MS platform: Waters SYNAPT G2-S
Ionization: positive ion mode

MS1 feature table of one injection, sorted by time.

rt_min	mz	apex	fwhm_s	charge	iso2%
8.89	585.285	7.2e3	30	-	-
8.89	824.367	3.6e3	39	1	-
8.89	835.406	3.3e3	51	-	-
8.89	830.392	3.0e3	25	-	-
8.89	761.371	2.8e3	47	-	-
8.89	797.375	2.7e3	21	-	-
8.89	693.325	2.5e3	51	-	-
8.89	806.388	2.4e3	30	-	-
8.89	301.074	1.9e3	77	-	-
8.89	195.912	1.8e3	60	-	-
8.95	638.726	9.5e3	21	-	-
8.95	639.122	8.7e3	21	-	-
8.95	673.353	8.1e3	16	-	-
8.95	798.403	6.5e3	25	-	-
8.95	705.368	4.0e3	47	-	-
8.95	690.349	3.9e3	60	-	-
8.95	644.320	3.0e3	68	-	-
8.95	748.360	2.8e3	44	-	-
8.95	798.152	2.7e3	21	-	-
8.95	777.053	2.3e3	16	3	-
8.95	797.904	2.3e3	37	-	-
8.95	735.861	1.7e3	21	-	-
8.95	817.380	1.6e3	60	-	-
9.01	532.438	9.5e3	21	3	-
9.01	658.348	6.9e3	30	-	-
9.01	532.271	6.8e3	16	3	-
9.01	607.321	4.3e3	55	-	-
9.01	612.307	4.0e3	55	-	-
9.01	783.387	3.5e3	55	-	-
9.01	828.393	3.3e3	47	-	-
9.01	699.341	3.1e3	42	-	-
9.01	802.375	2.4e3	25	-	-
9.01	657.343	1.6e3	21	-	-
9.10	795.402	8.7e3	16	-	-
9.10	686.387	5.8e3	17	-	-
9.10	729.355	5.3e3	55	-	-
9.10	692.349	4.5e3	51	-	-
9.10	757.376	4.1e3	86	-	-
9.10	839.398	3.3e3	34	-	-
9.10	690.323	2.7e3	30	-	-
9.10	704.332	2.5e3	39	-	-
9.10	838.407	2.4e3	60	-	-
9.10	664.334	2.3e3	33	-	-
9.10	758.367	2.2e3	26	-	-
9.16	590.317	3.4e3	17	-	-
9.16	654.331	3.3e3	21	-	-
9.16	604.322	3.1e3	35	-	-
9.16	799.399	3.1e3	26	-	-
9.16	739.350	3.0e3	39	-	-
9.16	745.364	2.8e3	51	-	-
9.16	843.391	2.8e3	37	-	-
9.16	655.323	2.5e3	34	-	-
9.16	790.389	2.4e3	55	-	-
9.16	741.346	2.3e3	39	-	-
9.16	611.320	2.3e3	51	-	-
9.16	731.378	2.2e3	25	-	-
9.16	140.068	1.9e3	89	-	-
9.16	789.395	1.7e3	30	-	-
9.24	631.330	8.4e3	30	-	-
9.24	750.354	2.8e3	34	-	-
9.30	763.353	5.7e3	30	-	-
9.30	681.355	3.9e3	34	-	-
9.30	765.350	1.7e3	63	-	-
9.39	815.424	4.1e3	26	-	-
9.39	707.350	3.8e3	30	-	-
9.39	760.385	3.1e3	42	-	-
9.39	790.372	3.0e3	42	-	-
9.39	746.382	2.9e3	39	-	-
9.39	802.405	2.6e3	42	-	-
9.45	703.329	5.5e3	16	-	-
9.45	297.057	4.2e3	95	-	-
9.45	154.983	2.3e3	76	-	-
9.66	833.394	8.1e3	22	-	-
9.75	767.379	9.6e3	40	-	-
9.75	836.400	9.3e3	62	-	-
9.75	845.409	9.2e3	40	-	-
9.81	763.776	9.4e3	17	-	-
9.90	842.406	8.1e3	45	-	-
9.90	747.359	7.5e3	40	-	-
10.12	848.407	9.5e3	36	-	-
10.18	848.700	5.8e3	26	-	-
10.27	825.596	7.0e3	22	-	-
10.27	840.444	6.7e3	26	-	-
10.27	784.378	5.5e3	27	-	-
10.33	826.968	7.2e3	31	-	-
10.54	848.561	9.1e3	18	-	-
10.54	848.241	5.2e3	52	-	-
10.54	837.231	3.9e3	38	-	-
10.63	848.305	7.9e3	31	-	-
10.63	848.186	6.8e3	55	-	-
10.63	849.366	6.4e3	55	-	-
10.63	781.625	5.3e3	27	-	-
10.63	849.458	4.9e3	16	-	-
10.63	574.214	4.6e3	30	-	-
10.63	846.582	4.1e3	34	-	-
10.69	781.524	5.4e3	27	-	-
10.69	763.282	4.9e3	57	2	-
10.69	848.120	4.8e3	31	-	-
10.69	848.758	4.2e3	22	-	-
10.69	821.117	3.7e3	27	-	-
10.78	763.533	8.1e3	39	-	-
10.78	781.409	5.8e3	43	-	-
10.78	844.439	4.3e3	60	-	-
10.78	836.018	4.1e3	34	-	-
10.99	848.692	7.5e3	30	-	-
10.99	763.652	5.4e3	34	-	-
10.99	849.156	5.1e3	43	-	-
11.05	673.225	5.8e3	39	-	-
11.05	848.851	5.1e3	55	-	-
11.13	847.923	4.8e3	35	3	-
11.13	375.212	4.3e3	56	-	-
11.13	814.207	3.9e3	39	-	-
11.13	849.330	3.9e3	30	-	-
11.13	814.270	3.5e3	30	-	-
11.13	827.572	3.4e3	25	-	-
11.19	489.318	8.7e3	21	-	-
11.19	814.402	7.0e3	30	-	-
11.19	847.556	6.1e3	30	2	-
11.19	509.284	6.0e3	30	-	-
11.19	848.075	4.2e3	34	-	-
11.19	832.979	4.0e3	23	-	-
11.28	848.726	4.5e3	30	-	-
11.28	814.347	4.0e3	30	-	-
11.28	823.370	3.4e3	43	-	-
11.34	201.163	8.6e3	34	-	-
11.34	303.230	8.4e3	34	-	-
11.34	175.148	5.9e3	34	-	-
11.43	473.322	9.1e3	39	-	-
11.43	425.303	9.0e3	30	-	-
11.43	421.308	8.4e3	21	-	-
11.43	629.329	6.2e3	39	-	-
11.43	407.292	5.8e3	65	-	-
11.49	427.319	6.1e3	30	-	-
11.49	229.158	5.0e3	30	-	-
11.49	600.323	3.0e3	26	-	-
11.55	173.132	9.5e3	25	-	-
11.55	128.062	9.4e3	26	-	-
11.55	161.132	9.1e3	51	-	-
11.55	225.163	8.6e3	30	-	-
11.55	215.179	8.6e3	51	-	-
11.55	187.148	8.4e3	34	-	-
11.55	131.086	8.3e3	21	-	-
11.55	141.070	7.3e3	25	-	-
11.55	299.199	6.9e3	12	-	-
11.55	197.132	6.9e3	26	-	-
11.55	143.085	6.6e3	21	-	-
11.55	287.199	6.4e3	25	-	-
11.55	169.101	6.3e3	30	-	-
11.55	155.085	6.1e3	30	-	-
11.55	165.070	5.2e3	21	-	-
11.55	583.322	5.1e3	51	-	-
11.55	249.184	4.3e3	25	-	-
11.55	233.153	4.1e3	30	-	-
11.55	231.174	4.0e3	25	-	-
11.55	283.205	3.9e3	69	-	-
11.55	123.117	3.4e3	51	-	-
11.55	175.112	2.5e3	42	-	-
11.63	105.070	6.4e3	17	-	-
11.63	504.311	6.3e3	30	-	-
11.63	647.336	6.0e3	25	-	-
11.63	532.298	5.4e3	17	-	-
11.63	457.292	1.9e3	39	-	-
11.70	582.314	7.1e3	30	-	-
11.70	606.314	6.2e3	39	-	-
11.70	534.314	6.1e3	17	-	-
11.70	209.153	4.0e3	23	-	-
11.70	498.283	2.0e3	17	-	-
11.70	345.204	1.6e3	39	-	-
11.70	439.282	1.6e3	30	-	-
11.78	415.321	8.0e3	25	-	-
11.78	487.301	7.1e3	60	-	-
11.78	409.308	6.3e3	60	-	-
11.78	431.313	6.1e3	21	-	-
11.78	271.205	5.1e3	42	-	-
11.78	625.355	5.0e3	25	-	-
11.78	395.293	4.7e3	30	-	-
11.78	331.188	3.8e3	39	-	-
11.78	449.324	3.5e3	30	-	-
11.78	343.189	2.5e3	30	-	-
11.78	263.162	2.2e3	30	-	-
11.78	347.183	2.1e3	30	-	-
11.84	536.332	7.7e3	21	-	-
11.84	441.297	4.2e3	56	-	-
11.84	843.645	3.6e3	17	-	-
11.84	427.282	3.5e3	21	-	-
11.84	399.213	3.4e3	30	-	-
11.84	217.158	1.7e3	30	-	-
11.84	149.096	1.2e3	30	-	-
11.93	839.049	8.6e3	30	-	-
11.93	558.314	6.9e3	34	-	-
11.93	491.111	6.1e3	42	-	-
11.93	623.313	3.5e3	60	-	-
11.93	562.344	3.3e3	30	-	-
11.93	413.266	3.2e3	42	-	-
11.93	319.225	3.2e3	21	-	-
11.93	357.202	3.1e3	51	-	-
11.93	189.127	1.6e3	39	-	-
11.99	337.233	8.3e3	25	-	-
11.99	315.052	8.0e3	39	1	-
11.99	653.327	7.4e3	35	1	-
